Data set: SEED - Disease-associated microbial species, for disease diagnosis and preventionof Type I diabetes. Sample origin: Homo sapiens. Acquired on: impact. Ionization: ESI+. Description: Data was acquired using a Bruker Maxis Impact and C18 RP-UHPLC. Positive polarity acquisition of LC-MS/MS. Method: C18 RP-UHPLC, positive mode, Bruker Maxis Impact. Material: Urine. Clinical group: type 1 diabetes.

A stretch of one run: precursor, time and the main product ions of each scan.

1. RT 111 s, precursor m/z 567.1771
160.0309 : 37; 259.0765 : 550; 260.0797 : 89; 277.0858 : 999; 278.0869 : 118; 287.0991 : 38; 295.0979 : 53; 309.0806 : 44; 312.0710 : 40; 321.0718 : 48; 344.1291 : 159; 345.1302 : 40; 368.8860 : 53; 395.1292 : 65; 428.8495 : 82; 446.8649 : 108; 464.8710 : 47; 479.1954 : 93; 480.1962 : 35; 523.1849 : 75; 524.1906 : 40; 567.1763 : 135

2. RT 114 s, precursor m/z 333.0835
84.9605 : 111; 105.0334 : 159; 149.0600 : 999; 150.0634 : 96; 158.9284 : 191; 176.9376 : 112; 186.9262 : 179; 194.9492 : 122; 204.9321 : 87; 214.9192 : 218; 222.9450 : 95; 232.9277 : 403; 242.0585 : 132; 250.0613 : 92; 250.9394 : 469; 258.9625 : 139; 263.0943 : 112; 268.0746 : 279; 279.0876 : 80; 281.1089 : 88; 291.0938 : 141; 294.9198 : 113

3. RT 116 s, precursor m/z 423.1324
116.0005 : 49; 134.0126 : 58; 142.0167 : 68; 160.0274 : 37; 188.0375 : 53; 192.0327 : 31; 206.0451 : 65; 218.0493 : 76; 224.0596 : 55; 236.0596 : 112; 237.0620 : 32; 259.0740 : 570; 260.0596 : 87; 260.0819 : 62; 277.0427 : 51; 277.0858 : 999; 278.0873 : 172; 293.0806 : 37; 295.0970 : 87; 296.0854 : 31; 321.0779 : 37; 339.0866 : 42

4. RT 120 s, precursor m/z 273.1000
84.9607 : 160; 91.0552 : 116; 142.0165 : 63; 158.9279 : 155; 176.9385 : 164; 182.9961 : 68; 194.9500 : 95; 198.9319 : 182; 204.9343 : 69; 207.0306 : 57; 214.9158 : 69; 216.9420 : 202; 218.0501 : 61; 221.0444 : 69; 222.9456 : 89; 232.9307 : 93; 234.9517 : 999; 244.9398 : 68; 250.9391 : 97; 252.9624 : 292; 259.0763 : 95; 266.9517 : 71

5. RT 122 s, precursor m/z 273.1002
83.0226 : 55; 158.9274 : 291; 160.0282 : 60; 176.9376 : 219; 194.9472 : 87; 198.9297 : 93; 204.9369 : 84; 207.0255 : 83; 214.9119 : 70; 216.9399 : 139; 221.0373 : 62; 232.9314 : 76; 234.9515 : 999; 235.9510 : 54; 248.9406 : 102; 250.9377 : 105; 252.9617 : 245

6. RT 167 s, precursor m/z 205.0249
84.9607 : 999; 98.9864 : 512; 102.9704 : 144; 116.9969 : 358; 120.9814 : 114; 128.9847 : 41; 130.0654 : 55; 135.0091 : 288; 144.9925 : 243; 153.0184 : 134; 156.9749 : 112; 163.0022 : 223; 166.9633 : 36; 174.9857 : 143; 181.0151 : 76; 184.9663 : 39

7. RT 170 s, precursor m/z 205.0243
79.0549 : 60; 84.9606 : 999; 98.9863 : 566; 102.9713 : 244; 116.9977 : 238; 120.9798 : 82; 130.0613 : 114; 135.0072 : 224; 138.9652 : 43; 144.9908 : 198; 153.0187 : 102; 156.9745 : 81; 163.0033 : 296; 174.9825 : 233; 181.0146 : 106; 184.9662 : 67

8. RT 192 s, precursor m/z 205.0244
84.9603 : 999; 98.9875 : 282; 102.9700 : 115; 116.9975 : 230; 135.0079 : 214; 138.9619 : 38; 144.9901 : 224; 153.0169 : 45; 163.0021 : 129; 174.9855 : 170; 181.0140 : 131; 184.9712 : 56; 201.0440 : 41

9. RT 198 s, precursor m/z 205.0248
84.9602 : 999; 98.9866 : 480; 102.9696 : 173; 103.0550 : 185; 116.9976 : 334; 120.9820 : 59; 131.0495 : 315; 135.0080 : 231; 138.9645 : 41; 144.9930 : 250; 147.0798 : 41; 153.0196 : 50; 156.9752 : 68; 158.9910 : 53; 163.0033 : 228; 174.9864 : 143; 181.0149 : 105; 184.9716 : 44

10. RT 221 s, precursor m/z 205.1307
84.9607 : 999; 98.9870 : 454; 102.9699 : 169; 116.9966 : 351; 120.9809 : 72; 135.0070 : 115; 144.9922 : 435; 153.0181 : 105; 163.0025 : 388; 174.9863 : 189; 181.0102 : 114

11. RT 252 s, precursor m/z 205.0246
84.9606 : 999; 93.0718 : 42; 98.9868 : 399; 102.9695 : 165; 115.0528 : 46; 116.9975 : 333; 120.9812 : 39; 135.0070 : 208; 144.9930 : 149; 146.0132 : 43; 158.9899 : 35; 163.0031 : 303; 174.9853 : 130; 181.0142 : 97; 184.9689 : 35; 201.0593 : 36

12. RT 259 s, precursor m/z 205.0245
84.9608 : 999; 91.0557 : 40; 98.9871 : 417; 101.9878 : 39; 102.9704 : 189; 115.0564 : 39; 116.9988 : 207; 120.9806 : 106; 132.9665 : 40; 135.0081 : 213; 144.9922 : 332; 153.0187 : 123; 163.0031 : 319; 174.9840 : 70; 181.0101 : 77; 184.9705 : 69

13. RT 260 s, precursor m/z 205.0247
84.9609 : 999; 98.9864 : 539; 102.9701 : 222; 116.9969 : 320; 120.9811 : 90; 125.9882 : 43; 135.0073 : 250; 144.9920 : 237; 153.0177 : 85; 156.9760 : 77; 163.0032 : 254; 174.9837 : 120; 181.0138 : 79; 184.9642 : 49

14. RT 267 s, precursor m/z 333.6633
84.9607 : 55; 105.0349 : 275; 147.1164 : 70; 149.0593 : 999; 150.0639 : 93; 158.9281 : 194; 176.9366 : 118; 177.0402 : 53; 186.9234 : 155; 194.9479 : 57; 195.0428 : 59; 204.9373 : 126; 214.9149 : 188; 222.9454 : 142; 232.9288 : 315; 233.9663 : 123; 235.1761 : 55; 250.9397 : 488; 258.9638 : 109; 268.9552 : 86; 276.9740 : 76; 294.9180 : 84

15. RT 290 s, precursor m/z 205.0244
81.9619 : 38; 84.9604 : 999; 98.9873 : 518; 102.9706 : 271; 116.9976 : 291; 135.0071 : 191; 138.9916 : 41; 144.9928 : 258; 153.0194 : 122; 163.0024 : 214; 174.9849 : 119; 181.0128 : 121

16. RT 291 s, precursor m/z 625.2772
172.9859 : 39; 190.9964 : 39; 209.0069 : 39; 214.9992 : 41; 233.0066 : 80; 251.0183 : 57; 293.0275 : 40; 339.2707 : 55; 381.3131 : 52; 393.9737 : 63; 414.3034 : 80; 475.9972 : 62; 477.9895 : 56; 523.2255 : 44; 540.0089 : 105; 541.2278 : 51; 558.0192 : 57; 565.2468 : 61; 583.2596 : 226; 584.2572 : 92; 622.0289 : 999; 623.0307 : 258

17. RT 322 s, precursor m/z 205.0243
84.9605 : 999; 98.9870 : 833; 102.9715 : 192; 116.9961 : 386; 120.9802 : 63; 135.0081 : 348; 144.9930 : 296; 153.0184 : 45; 163.0025 : 273; 170.9649 : 44; 174.9848 : 75; 181.0143 : 187

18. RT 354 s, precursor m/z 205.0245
84.9603 : 999; 98.9866 : 435; 102.9723 : 130; 105.0438 : 37; 116.9963 : 270; 120.9805 : 48; 135.0079 : 338; 144.9915 : 163; 153.0194 : 112; 163.0013 : 180; 181.0142 : 107

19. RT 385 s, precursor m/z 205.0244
84.9606 : 999; 86.9576 : 32; 98.9870 : 518; 102.9712 : 128; 116.9979 : 220; 120.9815 : 39; 135.0059 : 90; 144.9928 : 145; 153.0200 : 58; 163.0039 : 148; 181.0118 : 83

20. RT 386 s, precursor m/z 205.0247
84.9604 : 999; 98.9870 : 405; 102.9706 : 246; 116.9970 : 218; 120.9774 : 44; 135.0072 : 231; 144.9904 : 174; 153.0198 : 65; 163.0015 : 173; 181.0137 : 158

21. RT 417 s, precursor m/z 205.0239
84.9604 : 999; 98.9866 : 448; 102.9711 : 160; 116.9974 : 350; 120.9804 : 56; 135.0086 : 260; 138.9922 : 54; 144.9905 : 197; 153.0155 : 63; 163.0027 : 177; 181.0144 : 88

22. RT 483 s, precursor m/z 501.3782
158.9660 : 50; 226.9522 : 44; 322.8673 : 108; 501.3766 : 999

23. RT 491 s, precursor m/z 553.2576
220.9362 : 75; 419.1806 : 55; 553.2580 : 999

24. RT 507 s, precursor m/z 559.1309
220.9359 : 37; 240.9178 : 66; 288.9227 : 36; 308.9011 : 36; 322.8747 : 33; 559.1339 : 999

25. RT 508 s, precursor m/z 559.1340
288.9188 : 84; 300.8893 : 53; 308.9060 : 85; 322.8668 : 63; 559.1320 : 999

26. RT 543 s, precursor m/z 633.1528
90.9764 : 31; 158.9655 : 56; 163.0275 : 22; 226.9513 : 58; 337.1053 : 999; 338.0765 : 25; 338.1074 : 134; 362.9250 : 21; 498.7975 : 27; 633.1491 : 458

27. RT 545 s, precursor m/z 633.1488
158.9614 : 57; 226.9523 : 180; 337.1052 : 999; 338.1074 : 176; 362.8677 : 41; 633.1497 : 188

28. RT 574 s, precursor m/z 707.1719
158.9642 : 44; 226.9507 : 42; 365.1310 : 46; 390.8541 : 51; 430.8520 : 50; 530.7615 : 37; 548.7654 : 57; 707.1700 : 999

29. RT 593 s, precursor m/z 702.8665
90.9761 : 104; 158.9637 : 185; 226.9512 : 999; 294.9432 : 72; 362.9243 : 142; 430.9140 : 84; 644.0224 : 44

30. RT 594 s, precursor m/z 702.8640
90.9777 : 53; 149.0223 : 38; 158.9641 : 218; 226.9094 : 53; 226.9527 : 999; 227.9548 : 42; 294.9403 : 63; 337.1084 : 58; 362.9254 : 162; 363.9294 : 38; 430.9174 : 82

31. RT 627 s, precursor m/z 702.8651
90.9775 : 56; 135.0015 : 27; 158.9644 : 217; 216.9221 : 30; 226.9515 : 999; 227.9522 : 64; 228.9540 : 27; 256.9604 : 31; 265.9674 : 35; 294.9390 : 66; 337.1023 : 51; 362.9239 : 199; 430.9212 : 64; 644.0157 : 37

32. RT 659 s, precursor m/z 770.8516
90.9778 : 74; 149.0192 : 24; 158.9635 : 199; 226.9508 : 999; 227.9528 : 28; 265.9629 : 33; 294.9387 : 79; 362.9263 : 206; 363.9272 : 23; 364.9341 : 24; 430.9183 : 189

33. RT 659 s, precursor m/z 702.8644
90.9770 : 83; 158.9649 : 306; 226.9514 : 999; 227.9522 : 35; 265.9637 : 28; 294.9377 : 52; 362.9261 : 133; 430.9111 : 51

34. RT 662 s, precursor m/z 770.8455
90.9765 : 72; 120.9870 : 26; 129.9890 : 28; 158.9635 : 143; 216.9219 : 22; 226.9512 : 999; 227.9554 : 52; 243.9506 : 23; 256.9622 : 34; 265.9622 : 34; 294.9381 : 97; 295.9739 : 22; 362.9264 : 227; 430.9151 : 110; 431.9242 : 23; 498.8999 : 23

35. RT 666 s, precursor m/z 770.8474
90.9771 : 85; 149.0198 : 27; 158.9634 : 213; 218.9175 : 23; 226.9512 : 999; 227.9514 : 36; 228.9566 : 32; 256.9618 : 22; 265.9630 : 33; 284.9953 : 23; 294.9417 : 106; 362.9249 : 273; 430.9140 : 133; 498.9032 : 29

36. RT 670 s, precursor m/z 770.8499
90.9772 : 68; 120.9877 : 21; 158.9633 : 193; 216.9209 : 25; 226.9513 : 999; 227.9554 : 25; 256.9594 : 32; 294.9375 : 60; 362.9269 : 201; 430.9160 : 99

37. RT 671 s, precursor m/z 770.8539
90.9793 : 35; 158.9636 : 203; 226.9508 : 999; 227.9546 : 54; 256.9640 : 22; 265.9600 : 22; 294.9367 : 66; 362.9247 : 158; 363.9321 : 23; 430.9137 : 99

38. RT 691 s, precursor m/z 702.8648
90.9769 : 76; 158.9641 : 216; 226.9509 : 999; 227.9549 : 33; 228.9529 : 21; 265.9645 : 22; 294.9394 : 81; 362.9267 : 128; 430.9142 : 59

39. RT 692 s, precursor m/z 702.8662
90.9769 : 66; 120.9857 : 20; 158.9638 : 245; 226.9517 : 999; 227.9539 : 29; 256.9628 : 20; 294.9395 : 59; 362.9259 : 131; 430.9159 : 46

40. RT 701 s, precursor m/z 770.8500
90.9773 : 57; 158.9634 : 179; 226.9514 : 999; 227.9558 : 42; 294.9405 : 81; 362.9250 : 214; 430.9133 : 128

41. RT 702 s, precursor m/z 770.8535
90.9766 : 45; 158.9643 : 206; 226.9510 : 999; 227.9547 : 39; 256.9613 : 29; 265.9635 : 27; 294.9387 : 95; 362.9268 : 177; 430.9124 : 85

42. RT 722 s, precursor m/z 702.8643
90.9768 : 87; 129.9881 : 23; 158.9638 : 270; 226.9511 : 999; 227.9559 : 53; 294.9409 : 35; 362.9254 : 122; 430.9137 : 55

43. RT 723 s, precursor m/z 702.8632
90.9764 : 83; 158.9642 : 289; 226.9514 : 999; 227.9536 : 52; 294.9364 : 55; 362.9255 : 126; 430.9126 : 63

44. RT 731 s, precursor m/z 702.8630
90.9771 : 61; 158.9639 : 216; 226.9510 : 999; 227.9547 : 44; 294.9392 : 57; 362.9268 : 175; 430.9124 : 61

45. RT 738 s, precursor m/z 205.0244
84.9603 : 999; 98.9869 : 471; 102.9696 : 168; 116.9760 : 28; 116.9968 : 273; 120.9816 : 73; 135.0070 : 236; 136.9846 : 22; 138.9911 : 34; 144.9925 : 311; 153.0199 : 85; 163.0030 : 279; 181.0129 : 142

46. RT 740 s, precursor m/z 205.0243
84.9607 : 999; 98.9871 : 486; 102.9708 : 270; 116.9976 : 258; 120.9804 : 60; 135.0078 : 222; 136.9848 : 37; 144.9921 : 264; 153.0190 : 68; 163.0018 : 215; 181.0144 : 86
